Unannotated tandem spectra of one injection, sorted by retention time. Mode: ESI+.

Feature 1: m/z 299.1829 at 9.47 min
{"mz": [299.184, 297.237, 271.006, 258.988, 253.177],
 "height": [999, 141, 49, 42, 136]}

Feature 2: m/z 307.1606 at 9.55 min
{"mz": [305.157, 80.951],
 "height": [999, 37]}

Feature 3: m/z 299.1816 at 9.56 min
{"mz": [299.182, 297.199, 280.173, 280.123, 272.179, 254.037, 244.092, 241.045, 198.175, 185.901, 172.114, 95.084, 90.976, 89.060],
 "height": [999, 67, 57, 76, 67, 54, 63, 54, 51, 54, 146, 70, 57, 92]}

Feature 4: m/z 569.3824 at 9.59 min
{"mz": [569.385, 566.565, 547.959, 524.411, 521.042, 496.980, 436.956, 416.015, 402.001, 399.957, 364.964, 358.911, 354.813, 311.269, 296.797, 255.117, 246.990, 237.107, 233.913, 231.095, 205.921, 172.978],
 "height": [999, 97, 80, 104, 73, 83, 86, 73, 69, 80, 76, 86, 83, 76, 90, 93, 107, 135, 83, 107, 90, 124]}

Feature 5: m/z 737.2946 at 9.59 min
{"mz": [734.504, 682.803, 669.991, 651.888, 571.397, 570.421, 570.381, 569.381, 557.037, 487.213, 461.014, 444.148, 443.120, 338.149, 326.126, 264.833, 252.881, 238.110, 235.095, 211.054, 188.094, 173.084],
 "height": [55, 84, 64, 61, 127, 119, 235, 999, 55, 61, 81, 61, 78, 61, 58, 55, 64, 78, 81, 84, 55, 113]}

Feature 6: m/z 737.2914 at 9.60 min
{"mz": [694.833, 669.985, 625.886, 616.882, 610.406, 595.587, 588.880, 572.376, 570.381, 569.385, 565.644, 527.174, 483.309, 457.254, 429.253, 429.055, 383.244, 341.162, 331.204, 254.961, 217.109, 131.059],
 "height": [59, 62, 71, 62, 51, 51, 65, 62, 272, 999, 74, 51, 85, 156, 57, 65, 57, 65, 96, 68, 48, 68]}

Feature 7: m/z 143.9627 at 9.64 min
{"mz": [131.958, 124.081, 121.967, 117.980, 114.951, 74.938],
 "height": [109, 47, 999, 38, 55, 32]}

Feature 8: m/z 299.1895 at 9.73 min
{"mz": [297.137, 283.152, 282.077, 254.915, 253.177, 248.245, 241.149, 238.223, 235.902, 184.003, 162.045, 89.065],
 "height": [723, 999, 586, 758, 861, 896, 930, 965, 723, 758, 586, 896]}

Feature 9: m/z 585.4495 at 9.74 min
{"mz": [585.450, 583.244, 582.564, 541.907, 525.156, 514.357, 457.222, 450.909, 420.989, 401.011, 400.144, 390.865, 250.864, 248.865, 210.915, 191.902, 190.902, 188.047, 184.886, 165.070, 90.978, 80.946],
 "height": [999, 48, 50, 52, 52, 70, 57, 79, 52, 50, 55, 52, 76, 137, 65, 46, 168, 68, 102, 48, 111, 356]}

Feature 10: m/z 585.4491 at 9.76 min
{"mz": [585.449, 541.983, 530.388, 529.388, 442.154, 416.776, 406.332, 290.926, 282.212, 261.125, 251.936, 248.848, 245.939, 208.910, 203.067, 190.905, 189.020, 184.889, 174.092, 115.964, 107.967, 80.949],
 "height": [999, 37, 47, 79, 34, 33, 34, 42, 38, 34, 37, 60, 33, 33, 31, 57, 43, 35, 35, 31, 35, 31]}

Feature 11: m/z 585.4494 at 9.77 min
{"mz": [585.449, 583.222, 576.123, 563.542, 529.388, 420.333, 419.725, 418.086, 415.037, 361.189, 286.990, 250.855, 249.081, 246.894, 190.903, 190.851, 137.057, 132.986, 124.088, 101.114, 90.977, 80.948],
 "height": [999, 18, 16, 21, 21, 21, 17, 16, 23, 16, 16, 17, 19, 17, 45, 23, 18, 16, 16, 18, 23, 40]}

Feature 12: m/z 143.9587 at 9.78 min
{"mz": [133.977, 131.963, 122.967, 121.966, 116.974, 101.072, 97.073],
 "height": [70, 366, 65, 999, 65, 46, 57]}

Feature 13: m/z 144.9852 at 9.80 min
{"mz": [135.983, 133.962, 132.966, 131.965, 123.967, 121.966],
 "height": [31, 35, 38, 143, 54, 999]}

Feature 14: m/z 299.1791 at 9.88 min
{"mz": [299.182, 297.180, 295.986, 283.179, 276.949, 254.177, 253.176, 184.883, 155.096, 80.947],
 "height": [999, 51, 69, 44, 41, 96, 92, 41, 51, 103]}

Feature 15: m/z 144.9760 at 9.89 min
{"mz": [144.980, 131.961, 123.966, 122.967, 121.967],
 "height": [279, 83, 120, 36, 999]}

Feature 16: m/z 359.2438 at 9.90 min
{"mz": [324.249, 312.935, 301.171, 231.085, 213.011, 193.040, 190.904, 189.015, 135.065, 135.002, 107.967],
 "height": [365, 711, 307, 365, 576, 403, 999, 384, 423, 595, 327]}

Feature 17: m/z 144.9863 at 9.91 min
{"mz": [142.986, 131.961, 123.964, 121.965, 98.095],
 "height": [46, 159, 78, 999, 36]}

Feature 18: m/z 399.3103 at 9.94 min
{"mz": [399.306, 397.290, 397.192, 378.006, 374.194, 343.245, 333.949, 322.088, 316.983, 300.829, 290.977, 287.956, 262.276, 247.930, 229.918, 190.913, 187.110, 177.980, 160.983, 149.982, 115.964, 80.947],
 "height": [999, 119, 76, 134, 54, 83, 54, 56, 54, 58, 73, 61, 56, 58, 54, 56, 58, 58, 63, 58, 110, 61]}

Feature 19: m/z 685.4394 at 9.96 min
{"mz": [685.435, 642.882, 630.560, 622.869, 621.042, 587.586, 566.983, 519.235, 519.099, 350.144, 349.187, 343.776, 307.851, 280.977, 250.132, 217.106, 188.925, 179.061, 178.901, 175.037, 146.971, 127.034],
 "height": [999, 32, 25, 30, 25, 23, 24, 25, 29, 24, 28, 23, 31, 22, 33, 25, 28, 26, 29, 22, 26, 26]}

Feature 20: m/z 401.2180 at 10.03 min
{"mz": [399.305, 399.264, 399.163, 391.206, 390.211, 379.202, 360.993, 360.686, 354.692, 354.176, 353.185, 352.680, 345.163, 340.146, 291.097, 280.090, 278.116, 278.084, 193.981, 187.100, 117.958, 115.964],
 "height": [906, 129, 80, 76, 139, 86, 76, 76, 80, 146, 189, 999, 93, 93, 76, 76, 120, 153, 73, 76, 149, 86]}

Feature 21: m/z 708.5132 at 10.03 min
{"mz": [708.523, 706.842, 706.477, 706.180, 692.474, 665.461, 664.451, 663.455, 618.080, 608.391, 607.397, 591.986, 551.333, 496.275, 495.265, 456.970, 423.069, 384.143, 262.834, 205.043, 117.089, 115.078],
 "height": [568, 102, 177, 80, 86, 80, 315, 999, 88, 157, 204, 75, 560, 144, 409, 75, 94, 149, 72, 72, 91, 77]}

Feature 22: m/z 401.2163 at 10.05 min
{"mz": [401.221, 399.309, 391.211, 387.009, 378.999, 378.003, 377.117, 358.018, 354.174, 353.684, 353.177, 352.678, 351.856, 340.993, 337.254, 325.653, 226.964, 222.020, 172.988, 135.000, 133.976, 115.960],
 "height": [97, 999, 61, 114, 144, 158, 61, 93, 84, 196, 287, 488, 63, 68, 57, 68, 59, 78, 70, 70, 65, 61]}

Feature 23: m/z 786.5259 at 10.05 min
{"mz": [784.526, 738.944, 723.972, 607.392, 496.259, 439.205, 391.032, 383.131, 358.921, 349.196, 328.999, 327.015, 294.916, 280.994, 279.127, 239.122, 196.058, 172.093, 125.083, 124.087, 123.089, 80.949],
 "height": [62, 53, 68, 68, 94, 112, 71, 62, 53, 53, 71, 56, 65, 53, 56, 68, 53, 79, 120, 999, 112, 103]}

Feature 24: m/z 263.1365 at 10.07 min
{"mz": [263.133, 261.131, 256.884, 252.912, 245.886, 243.897, 240.873, 238.879, 230.892, 210.874, 184.113, 164.082, 156.988],
 "height": [459, 999, 80, 90, 90, 104, 137, 189, 90, 114, 142, 95, 142]}

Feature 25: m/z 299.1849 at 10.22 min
{"mz": [299.184, 258.868, 253.191, 184.888, 135.071, 90.978, 87.045],
 "height": [999, 59, 84, 62, 62, 101, 73]}

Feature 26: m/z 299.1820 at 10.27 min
{"mz": [299.185, 297.162, 293.987, 283.178, 265.140, 253.036, 241.141, 233.003, 216.920, 207.017, 196.204, 192.989, 177.116, 165.012, 115.964, 90.986],
 "height": [999, 31, 47, 41, 32, 29, 31, 59, 32, 31, 40, 32, 41, 45, 38, 36]}

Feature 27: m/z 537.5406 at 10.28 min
{"mz": [537.539, 507.829, 498.075, 490.022, 454.214, 426.804, 370.084, 352.788, 336.810, 318.794, 299.303, 288.790, 284.283, 283.283, 282.278, 281.294, 269.828, 245.015, 217.112, 204.995, 197.895, 156.989],
 "height": [598, 72, 77, 63, 57, 72, 57, 80, 83, 63, 249, 77, 83, 292, 999, 175, 60, 66, 60, 66, 66, 60]}

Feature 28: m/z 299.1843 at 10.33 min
{"mz": [299.180, 297.250, 283.196, 283.173, 273.997, 256.890, 256.099, 254.184, 253.171, 237.101, 232.046, 231.060, 194.935, 188.030, 151.985],
 "height": [999, 35, 40, 39, 40, 42, 58, 35, 48, 40, 40, 71, 37, 42, 50]}

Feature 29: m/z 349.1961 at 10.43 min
{"mz": [347.230, 347.175, 347.023, 253.126, 243.122, 204.016, 202.970, 191.063, 188.989, 183.019, 155.054],
 "height": [999, 699, 500, 479, 380, 639, 539, 320, 699, 419, 419]}

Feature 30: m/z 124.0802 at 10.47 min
{"mz": [116.973],
 "height": [999]}
